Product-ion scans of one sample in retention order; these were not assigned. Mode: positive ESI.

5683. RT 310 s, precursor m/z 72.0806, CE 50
peak_list = [
    (72.0807, 1000),
    (44.0495, 266),
    (43.6728, 240),
    (67.9970, 193),
    (50.3221, 183)
]

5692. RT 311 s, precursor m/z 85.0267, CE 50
peak_list = [
    (85.0283, 1000),
    (57.0336, 67),
    (73.8711, 57),
    (49.8304, 46),
    (64.6335, 43)
]

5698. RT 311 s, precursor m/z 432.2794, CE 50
peak_list = [
    (391.1243, 1000),
    (163.9469, 968),
    (184.0721, 961),
    (59.9508, 954),
    (405.1699, 950),
    (240.9657, 950),
    (388.8416, 939),
    (80.9280, 938),
    (92.9838, 902),
    (175.1428, 901),
    (102.9403, 895),
    (202.2555, 870),
    (191.9357, 867),
    (111.0850, 854)
]

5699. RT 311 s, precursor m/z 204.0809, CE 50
peak_list = [
    (85.0283, 1000),
    (60.0807, 118),
    (145.0495, 62),
    (144.1017, 31)
]

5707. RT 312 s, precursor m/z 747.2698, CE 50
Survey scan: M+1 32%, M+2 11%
peak_list = [
    (616.1753, 1000),
    (557.1622, 764),
    (498.1490, 562),
    (497.1432, 347),
    (483.1271, 117),
    (482.1196, 58),
    (514.1779, 52),
    (133.8860, 45),
    (149.9523, 44),
    (102.8628, 39),
    (129.0866, 39),
    (145.1861, 36)
]

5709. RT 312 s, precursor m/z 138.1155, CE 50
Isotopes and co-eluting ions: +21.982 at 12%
peak_list = [
    (91.1068, 1000),
    (92.1098, 403),
    (47.0533, 230),
    (129.9270, 89)
]

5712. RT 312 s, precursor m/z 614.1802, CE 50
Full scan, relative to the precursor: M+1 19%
peak_list = [
    (614.1801, 1000),
    (555.1685, 634),
    (496.1558, 601),
    (495.1458, 511),
    (481.1311, 116),
    (476.0745, 86),
    (169.8676, 83),
    (73.9170, 83),
    (169.1082, 75),
    (403.0623, 67),
    (71.0147, 67)
]

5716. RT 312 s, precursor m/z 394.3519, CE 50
peak_list = [
    (394.3470, 1000),
    (98.7589, 924),
    (89.0599, 851),
    (83.5657, 833),
    (183.3273, 783),
    (67.2111, 768),
    (100.3058, 738),
    (107.8681, 738)
]

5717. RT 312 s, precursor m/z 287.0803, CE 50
peak_list = [
    (177.0677, 1000),
    (180.0813, 739),
    (84.0800, 342),
    (97.0045, 314),
    (51.0671, 265)
]

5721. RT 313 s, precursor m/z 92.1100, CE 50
peak_list = [
    (47.0531, 1000),
    (92.1102, 926),
    (46.0643, 365),
    (44.0487, 241),
    (47.9138, 104),
    (76.8710, 84)
]

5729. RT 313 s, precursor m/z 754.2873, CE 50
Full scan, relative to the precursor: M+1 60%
peak_list = [
    (616.1780, 1000),
    (498.1500, 848),
    (557.1638, 646),
    (88.9549, 422),
    (259.2408, 421),
    (518.3202, 396),
    (543.0623, 372)
]

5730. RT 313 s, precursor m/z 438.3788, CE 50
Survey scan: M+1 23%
peak_list = [
    (89.0599, 1000),
    (133.0861, 575),
    (144.6775, 451),
    (230.8754, 428),
    (96.6308, 418)
]

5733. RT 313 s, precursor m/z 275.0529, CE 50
peak_list = [
    (51.9355, 1000),
    (207.0110, 966),
    (222.2071, 859),
    (175.1556, 812),
    (190.8505, 770),
    (202.1012, 769),
    (195.0819, 755)
]

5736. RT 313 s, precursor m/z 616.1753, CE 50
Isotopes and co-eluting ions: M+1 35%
peak_list = [
    (616.1755, 1000),
    (557.1625, 602),
    (498.1495, 594),
    (497.1416, 393),
    (483.1248, 120),
    (482.1184, 64),
    (468.1023, 44),
    (496.1358, 31),
    (481.1097, 27),
    (467.0945, 17),
    (543.1455, 14),
    (470.1172, 14),
    (469.1128, 14),
    (471.1278, 14)
]

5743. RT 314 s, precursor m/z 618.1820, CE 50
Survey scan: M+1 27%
peak_list = [
    (501.1383, 1000),
    (560.1566, 583),
    (500.1440, 181),
    (205.2274, 131)
]

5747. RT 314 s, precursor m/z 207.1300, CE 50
peak_list = [
    (86.0319, 1000),
    (88.0363, 635),
    (85.0285, 624),
    (87.0326, 447),
    (59.9709, 304),
    (48.9513, 277)
]

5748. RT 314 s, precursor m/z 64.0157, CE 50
peak_list = [
    (41.7068, 1000),
    (41.7008, 938),
    (57.2340, 905),
    (50.8570, 809),
    (42.2562, 808),
    (50.7983, 807),
    (50.8810, 753),
    (59.7960, 741),
    (55.0373, 722),
    (43.9105, 712),
    (52.0183, 711),
    (54.8168, 708),
    (57.9239, 689),
    (53.6909, 682)
]

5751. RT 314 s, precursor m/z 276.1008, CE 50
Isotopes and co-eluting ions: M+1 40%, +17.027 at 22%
peak_list = [
    (200.0852, 1000),
    (65.2686, 301),
    (260.1595, 298),
    (59.0729, 288),
    (50.5038, 260)
]

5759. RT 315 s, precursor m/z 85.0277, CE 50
peak_list = [
    (85.0284, 1000),
    (57.0336, 73),
    (55.1540, 63),
    (52.8077, 58),
    (67.4476, 55)
]

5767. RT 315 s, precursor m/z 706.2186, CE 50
peak_list = [
    (411.8681, 1000),
    (278.5239, 960),
    (99.1401, 951),
    (357.7506, 904)
]

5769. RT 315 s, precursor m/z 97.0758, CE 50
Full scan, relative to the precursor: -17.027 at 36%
peak_list = [
    (97.0758, 1000),
    (65.6564, 83)
]

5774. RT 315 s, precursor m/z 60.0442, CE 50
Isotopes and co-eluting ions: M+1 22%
peak_list = [
    (60.0443, 1000),
    (43.0178, 368),
    (42.0337, 16)
]

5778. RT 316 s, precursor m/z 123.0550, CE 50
peak_list = [
    (123.0552, 1000),
    (80.0493, 238)
]

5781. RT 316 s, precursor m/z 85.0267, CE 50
peak_list = [
    (85.0284, 1000),
    (68.7589, 80),
    (59.4185, 78),
    (57.6787, 76),
    (52.9006, 76),
    (45.2224, 71)
]

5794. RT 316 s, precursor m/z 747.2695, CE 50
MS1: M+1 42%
peak_list = [
    (616.1755, 1000),
    (557.1671, 789),
    (498.1493, 739),
    (497.1433, 442),
    (483.1260, 223),
    (363.8737, 107),
    (233.1015, 106)
]

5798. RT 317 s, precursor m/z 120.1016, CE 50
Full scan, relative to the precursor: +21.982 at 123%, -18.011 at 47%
peak_list = [
    (120.1016, 1000),
    (102.0913, 723)
]

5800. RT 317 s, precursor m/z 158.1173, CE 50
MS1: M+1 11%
peak_list = [
    (158.1178, 1000),
    (70.8578, 89)
]

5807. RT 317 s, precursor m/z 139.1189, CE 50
peak_list = [
    (92.1101, 1000),
    (74.0865, 117),
    (47.0531, 103),
    (139.1221, 76),
    (121.0399, 20),
    (44.0486, 19),
    (46.0642, 14)
]

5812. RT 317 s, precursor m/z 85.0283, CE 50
peak_list = [
    (85.0284, 1000),
    (58.3013, 92)
]

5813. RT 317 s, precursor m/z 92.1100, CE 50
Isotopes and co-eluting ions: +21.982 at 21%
peak_list = [
    (92.1101, 1000),
    (47.0531, 973),
    (74.0868, 625),
    (84.0282, 192),
    (44.0729, 180),
    (54.0625, 168),
    (52.8933, 164)
]

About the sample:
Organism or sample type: Homo sapiens (uninfected)
Instrument: Thermo Orbitrap Exploris 240
Health: uninfected
Material: red blood cells
Treatment: vehicle (DMSO)
Time: 8 h
Run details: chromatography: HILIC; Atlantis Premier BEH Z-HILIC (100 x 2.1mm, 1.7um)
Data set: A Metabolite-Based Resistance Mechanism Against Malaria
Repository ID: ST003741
